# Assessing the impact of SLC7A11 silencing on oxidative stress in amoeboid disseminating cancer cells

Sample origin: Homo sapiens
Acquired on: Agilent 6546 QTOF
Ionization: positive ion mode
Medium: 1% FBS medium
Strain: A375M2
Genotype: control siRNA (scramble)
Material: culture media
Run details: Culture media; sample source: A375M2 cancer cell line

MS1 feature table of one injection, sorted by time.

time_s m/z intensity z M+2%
452 1018.142 7.3e3 - -
452 162.054 6.9e3 - -
452 261.093 6.8e3 - -
452 246.933 6.8e3 - -
452 237.082 6.6e3 - -
452 140.949 6.1e3 - -
453 158.959 4.3e4 - -
453 277.077 3.7e4 1 -
453 115.053 2.4e4 - -
453 826.215 2.1e4 1 24
453 198.072 1.2e4 - -
453 343.091 1.2e4 - -
453 360.124 1.0e4 - -
453 105.069 9.0e3 - -
453 308.581 8.3e3 - -
453 803.231 7.4e3 - -
454 132.080 4.4e4 1 -
454 279.089 3.3e4 - -
454 144.047 3.2e4 - -
454 143.072 3.0e4 - -
454 486.239 2.5e4 - -
454 235.073 2.5e4 - -
454 113.028 2.0e4 - -
454 117.056 1.9e4 - -
454 218.079 1.6e4 - -
454 142.064 1.5e4 - -
454 358.195 8.7e3 - -
454 103.053 7.6e3 - -
454 266.071 7.4e3 - -
454 190.015 7.3e3 - -
455 783.158 2.2e4 1 -
455 920.170 1.3e4 1 -
455 112.020 8.2e3 - -
456 158.034 4.1e4 - -
456 289.069 1.7e4 - -
456 1525.356 1.3e4 1 47
456 129.073 1.0e4 - -
456 225.121 1.0e4 - -
456 261.073 9.6e3 - -
456 302.073 8.4e3 - -
456 304.094 8.3e3 - -
456 668.182 7.7e3 - -
456 328.076 7.1e3 - -
456 136.061 7.1e3 - -
456 243.131 6.5e3 - -
456 115.042 6.1e3 - -
457 684.184 3.5e4 1 17
457 247.127 3.2e4 - -
457 260.088 2.7e4 - -
457 289.087 2.5e4 - -
457 160.041 2.4e4 - -
457 148.063 2.3e4 - -
457 131.037 2.1e4 - -
457 1509.390 1.7e4 1 45
457 118.085 1.6e4 - -
457 262.040 1.6e4 - -
457 278.069 1.1e4 - -
457 101.055 1.1e4 - -
457 1663.372 1.1e4 - -
457 184.095 8.8e3 - -
457 402.151 7.4e3 - -
457 127.049 7.2e3 - -
457 244.030 6.6e3 - -
458 434.123 4.8e4 1 -
458 276.142 3.3e4 - -
458 1486.409 1.1e4 - -
458 112.049 9.1e3 - -
458 356.088 8.1e3 - -
458 136.038 7.5e3 - -
458 1491.408 6.9e3 - -
458 310.588 6.9e3 - -
459 341.092 4.4e4 2 -
459 102.054 3.7e4 - -
459 384.091 3.6e4 1 -
459 745.355 3.5e4 - -
459 1487.911 2.5e4 1 22
459 140.015 2.5e4 - -
459 364.095 1.8e4 2 -
459 556.130 1.8e4 - -
459 309.077 1.8e4 - -
459 333.590 1.6e4 2 -
459 906.260 1.6e4 1 30
459 294.066 1.5e4 - -
459 502.204 1.2e4 - -
459 214.023 1.1e4 - -
459 372.107 1.1e4 - -
459 324.116 1.1e4 - -
459 360.076 9.9e3 - -
459 292.050 9.0e3 - -
459 212.007 8.4e3 - -
459 342.056 7.5e3 - -
459 239.551 6.7e3 - -
459 638.179 6.5e3 - -
459 1575.386 6.3e3 2 -
460 537.132 4.9e4 1 13
460 231.042 3.2e4 - -
460 270.056 3.2e4 2 -
460 741.205 3.0e4 1 -
460 247.053 2.7e4 2 -
460 509.137 2.4e4 1 -
460 133.052 2.3e4 - -
460 301.572 2.1e4 1 -
460 165.025 1.9e4 - -
460 134.048 1.8e4 - -
460 145.052 1.7e4 - -
460 279.568 1.6e4 2 -
460 339.123 1.4e4 - -
460 489.119 1.2e4 - -
460 108.043 1.1e4 - -
460 478.095 1.1e4 - -
460 367.064 1.0e4 - -
460 109.051 9.6e3 - -
460 170.026 9.0e3 - -
460 185.037 8.5e3 - -
460 100.059 8.4e3 - -
460 118.016 8.1e3 - -
460 131.992 8.0e3 - -
460 114.036 7.9e3 - -
460 246.056 7.5e3 - -
460 1664.373 7.3e3 - -
460 493.099 6.7e3 - -
460 1575.395 6.6e3 2 -
461 473.094 2.8e4 1 14
461 269.563 1.3e4 - -
461 725.196 1.3e4 - -
461 214.072 1.2e4 - -
461 321.059 7.6e3 - -
461 293.058 6.3e3 - -
462 472.110 2.1e4 1 20
462 272.122 1.6e4 - -
462 367.122 1.2e4 - -
462 233.057 9.2e3 - -
462 327.061 8.6e3 - -
463 958.118 4.9e4 1 20
463 200.090 4.1e4 - -
463 351.200 3.8e4 1 -
463 324.153 3.2e4 1 -
463 942.150 2.7e4 1 33
463 136.074 2.0e4 - -
463 227.137 1.8e4 - -
463 273.142 1.7e4 - -
463 765.188 1.4e4 - -
463 272.158 1.3e4 - -
463 418.223 1.3e4 - -
463 367.147 9.5e3 - -
463 363.602 8.4e3 - -
463 653.113 8.0e3 - -
463 633.206 7.2e3 - -
463 110.095 7.0e3 - -
463 379.195 6.8e3 - -
464 411.184 3.0e4 1 -
464 330.163 2.9e4 - -
464 279.099 2.9e4 - -
464 289.077 2.5e4 - -
464 155.080 2.4e4 1 -
464 150.057 2.3e4 - -
464 257.054 1.9e4 - -
464 788.171 1.7e4 - -
464 498.536 1.5e4 - -
464 807.380 1.2e4 - -
464 104.052 1.2e4 - -
464 964.132 1.2e4 - -
464 1134.079 1.1e4 - -
464 133.030 1.1e4 - -
464 188.090 8.4e3 - -
464 996.064 8.3e3 - -
464 267.095 8.2e3 - -
464 383.592 7.8e3 - -
464 122.059 7.0e3 - -
464 284.158 7.0e3 - -
464 360.065 6.3e3 - -
464 181.059 6.3e3 - -
464 223.067 6.3e3 - -
465 433.166 4.9e4 1 23
465 295.125 2.8e4 1 -
465 352.145 2.0e4 - -
465 980.096 9.9e3 - -
465 144.064 8.7e3 - -
465 347.139 8.4e3 - -
465 410.555 8.1e3 - -
465 358.194 7.8e3 - -
465 456.105 7.3e3 - -
465 168.064 7.2e3 - -
465 389.104 6.7e3 - -
465 257.039 6.4e3 - -
466 277.077 4.6e4 1 -
466 294.103 3.3e4 1 -
466 176.970 2.9e4 - -
466 452.134 1.9e4 - -
466 199.053 1.1e4 - -
466 361.107 9.1e3 - -
466 377.149 8.6e3 - -
466 140.949 8.0e3 - -
466 301.081 7.8e3 - -
466 374.902 7.5e3 - -
466 520.025 7.3e3 - -
466 330.102 6.2e3 - -
467 142.085 3.9e4 - -
467 390.879 3.2e4 - -
467 167.080 3.0e4 - -
467 169.132 2.3e4 - -
467 426.101 2.2e4 - -
467 236.898 2.1e4 - -
467 102.925 2.1e4 - -
467 384.112 2.0e4 - -
467 428.826 1.5e4 - -
467 302.193 1.2e4 - -
467 477.107 1.1e4 - -
467 168.087 1.1e4 - -
467 153.101 1.0e4 - -
467 180.929 1.0e4 - -
467 198.072 9.9e3 - -
467 313.136 9.9e3 - -
467 769.051 9.8e3 - -
467 671.193 8.9e3 - -
467 218.938 8.2e3 - -
467 554.142 8.0e3 - -
467 252.071 7.7e3 - -
467 277.113 6.4e3 - -
467 376.891 6.1e3 - -
468 213.122 3.5e4 1 -
468 273.057 3.5e4 1 -
468 122.070 3.0e4 - -
468 196.124 2.3e4 1 -
468 116.940 2.0e4 - -
468 311.122 1.4e4 - -
468 455.025 1.3e4 - -
468 198.939 1.3e4 - -
468 182.080 1.1e4 - -
468 281.105 8.4e3 - -
468 186.074 8.0e3 - -
468 246.933 7.9e3 - -
468 566.841 7.3e3 - -
468 469.005 7.2e3 - -
468 293.042 7.2e3 - -
468 298.868 6.6e3 - -
468 218.888 6.5e3 - -
468 477.006 6.4e3 - -
468 117.930 6.4e3 - -
468 200.927 6.4e3 - -
468 123.043 6.2e3 - -
469 247.085 3.3e4 1 -
469 285.080 1.9e4 1 -
469 412.860 1.3e4 - -
469 334.109 8.0e3 - -
469 350.118 8.0e3 - -
469 262.163 7.1e3 - -
470 486.121 2.9e4 1 -
470 180.086 1.4e4 - -
470 275.108 1.2e4 - -
470 165.029 9.0e3 - -
470 508.104 7.9e3 - -
471 137.045 4.6e4 - -
471 521.007 4.4e4 1 -
471 404.190 2.4e4 1 -
471 260.089 1.7e4 - -
471 251.075 1.0e4 - -
471 223.049 8.8e3 - -
471 183.057 8.5e3 - -
471 585.153 8.5e3 - -
471 120.059 6.7e3 - -
471 120.049 6.3e3 - -
472 289.087 4.9e4 - -
472 510.122 4.5e4 1 -
472 107.055 4.0e4 - -
472 306.096 3.7e4 - -
472 202.051 3.3e4 - -
472 184.041 2.8e4 - -
472 269.054 2.4e4 - -
472 651.135 2.2e4 1 -
472 542.987 2.0e4 - -
472 131.037 2.0e4 - -
472 657.150 2.0e4 1 -
472 444.141 1.7e4 - -
472 160.041 1.6e4 - -
472 494.144 1.6e4 1 -
472 336.150 1.5e4 - -
472 429.231 1.4e4 1 -
472 679.133 1.3e4 - -
472 118.071 1.2e4 - -
472 127.061 1.1e4 - -
472 262.076 1.1e4 - -
472 564.970 1.1e4 - -
472 527.022 1.1e4 - -
472 146.059 1.0e4 - -
472 532.103 9.7e3 - -
472 549.003 9.5e3 - -
472 261.073 9.1e3 - -
472 148.063 8.9e3 - -
472 505.032 8.8e3 - -
472 326.075 8.4e3 - -
472 570.985 8.3e3 - -
472 696.969 8.2e3 - -
472 635.395 7.9e3 - -
472 190.016 7.7e3 - -
472 538.120 7.6e3 - -
472 579.148 7.5e3 - -
472 428.163 7.4e3 - -
472 609.217 7.3e3 - -
472 673.116 7.1e3 - -
472 122.094 6.6e3 - -
472 740.932 6.3e3 - -
472 114.000 6.3e3 - -
472 833.110 6.2e3 - -
473 385.241 3.7e4 1 -
473 104.063 3.0e4 - -
473 120.210 3.0e4 - -
473 407.223 1.4e4 - -
473 485.355 1.0e4 - -
473 718.951 8.5e3 - -
473 558.954 6.6e3 - -
474 383.189 2.3e4 1 -
474 227.101 1.4e4 - -
474 405.171 7.3e3 - -
474 249.082 6.9e3 - -
475 577.124 4.9e4 1 16
475 339.123 2.7e4 1 -
475 390.130 2.5e4 - -
475 506.114 1.4e4 1 -
475 319.134 1.2e4 - -
475 682.074 1.0e4 - -
475 467.164 6.7e3 - -
475 120.054 6.2e3 - -
476 204.031 3.3e4 1 -
476 101.037 2.1e4 - -
476 512.127 1.6e4 - -
476 593.089 1.2e4 - -
476 599.105 9.9e3 - -
476 234.059 8.6e3 - -
476 556.168 8.6e3 - -
476 106.041 8.3e3 - -
476 769.053 7.0e3 - -
476 190.051 6.6e3 - -
476 704.055 6.4e3 - -
477 534.187 3.9e4 1 -
477 518.210 2.3e4 1 21
477 117.056 2.0e4 - -
477 353.132 1.9e4 1 23
477 401.975 1.8e4 1 -
477 148.074 1.3e4 - -
477 364.016 1.3e4 1 -
477 567.052 1.3e4 1 -
477 106.064 1.3e4 - -
477 391.091 1.1e4 - -
477 545.072 8.4e3 1 -
477 397.109 8.3e3 - -
477 589.034 7.2e3 - -
477 385.998 7.1e3 - -
477 583.019 6.2e3 - -
478 210.048 3.2e4 - -
478 220.933 2.4e4 - -
478 283.070 2.3e4 1 -
478 104.048 2.0e4 - -
478 242.915 1.2e4 - -
478 204.041 1.1e4 - -
478 396.895 8.0e3 - -
478 202.923 7.6e3 - -
478 417.942 7.2e3 - -
478 577.937 6.4e3 - -
478 531.083 6.3e3 - -
479 198.951 2.8e4 - -
479 456.006 1.8e4 - -
479 445.123 8.3e3 - -
480 258.071 4.1e4 - -
480 483.188 2.1e4 - -
480 142.085 1.7e4 - -
480 116.033 1.6e4 - -
480 224.087 1.5e4 - -
480 160.095 1.4e4 - -
480 653.133 1.3e4 - -
480 113.059 1.3e4 - -
480 418.048 1.1e4 - -
480 156.101 9.8e3 - -
480 609.988 9.0e3 - -
480 471.971 7.9e3 - -
480 631.968 7.6e3 - -
480 200.057 7.6e3 - -
480 153.051 6.4e3 - -
481 411.220 2.8e4 1 -
481 753.219 2.1e4 - -
481 128.001 1.5e4 - -
481 150.076 1.4e4 - -
481 320.119 1.2e4 - -
481 886.034 1.0e4 - -
481 433.202 8.1e3 - -
482 534.112 4.7e4 1 -
482 710.073 3.5e4 1 -
482 261.088 3.4e4 1 -
482 376.143 3.0e4 - -
482 158.959 2.5e4 - -
482 847.216 2.4e4 1 28
482 540.126 2.0e4 - -
482 517.144 1.9e4 - -
482 991.319 1.8e4 - -
482 716.088 1.5e4 1 -
482 176.970 1.4e4 - -
482 1013.301 1.3e4 - -
482 694.103 1.1e4 - -
482 350.096 1.1e4 - -
482 732.054 1.1e4 - -
